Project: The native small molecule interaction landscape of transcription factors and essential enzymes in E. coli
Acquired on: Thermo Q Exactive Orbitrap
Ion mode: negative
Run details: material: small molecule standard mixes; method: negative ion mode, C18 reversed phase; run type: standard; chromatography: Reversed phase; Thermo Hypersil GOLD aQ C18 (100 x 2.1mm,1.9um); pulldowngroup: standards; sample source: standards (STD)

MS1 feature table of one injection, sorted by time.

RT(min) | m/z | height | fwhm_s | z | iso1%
0.92 | 172.829 | 2.4e5 | 18 | 1 | 10
0.92 | 226.961 | 2.0e5 | 8 | - | -
0.92 | 278.942 | 1.9e5 | 18 | - | -
0.92 | 164.071 | 1.7e5 | 10 | - | -
0.92 | 230.955 | 1.5e5 | 23 | - | -
0.94 | 240.098 | 4.7e6 | 5 | 1 | 11
0.94 | 286.104 | 2.6e6 | 5 | 1 | 12
0.94 | 166.050 | 1.6e6 | 10 | 1 | 9
0.94 | 306.937 | 7.0e5 | 17 | - | -
0.94 | 276.075 | 4.9e5 | 6 | - | -
0.94 | 272.967 | 3.4e5 | 8 | - | -
0.94 | 328.073 | 1.8e5 | 4 | - | -
0.94 | 278.072 | 1.5e5 | 6 | - | -
0.94 | 296.008 | 1.3e5 | 10 | - | -
0.97 | 164.835 | 1.8e5 | 25 | - | -
1.04 | 167.034 | 3.3e5 | 40 | - | -
1.06 | 280.998 | 2.6e5 | 17 | 1 | 12
1.06 | 151.039 | 1.5e5 | 20 | 1 | 14
1.13 | 320.020 | 1.7e5 | 10 | 1 | 14
1.15 | 268.094 | 8.3e5 | 10 | 1 | 12
1.35 | 159.065 | 6.4e6 | 21 | 1 | 8
1.43 | 167.070 | 1.6e5 | 7 | 1 | 11
1.45 | 268.094 | 6.1e6 | 5 | 1 | 12
1.45 | 304.070 | 9.7e5 | 4 | 1 | 12
1.45 | 225.087 | 4.3e5 | 5 | 1 | 10
1.45 | 398.051 | 3.5e5 | 5 | 1 | 13
1.45 | 314.099 | 3.1e5 | 5 | 1 | 15
1.68 | 287.136 | 2.4e6 | 10 | 1 | 12
1.68 | 417.094 | 2.9e5 | 10 | 1 | 14
1.68 | 297.040 | 1.4e5 | 11 | 1 | 13
1.89 | 165.055 | 1.6e6 | 30 | 1 | 9
1.90 | 311.008 | 1.2e6 | 8 | 1 | 12
1.90 | 181.050 | 7.8e5 | 7 | 1 | 11
1.90 | 265.003 | 1.9e5 | 8 | 1 | 12
1.90 | 361.093 | 1.7e5 | 7 | 1 | 20
1.90 | 440.966 | 1.6e5 | 9 | 1 | 13
1.90 | 295.031 | 1.4e5 | 8 | 1 | 19
1.90 | 300.979 | 1.4e5 | 7 | 1 | 10
1.96 | 295.013 | 3.1e5 | 39 | - | -
2.31 | 165.836 | 2.6e5 | 29 | - | -
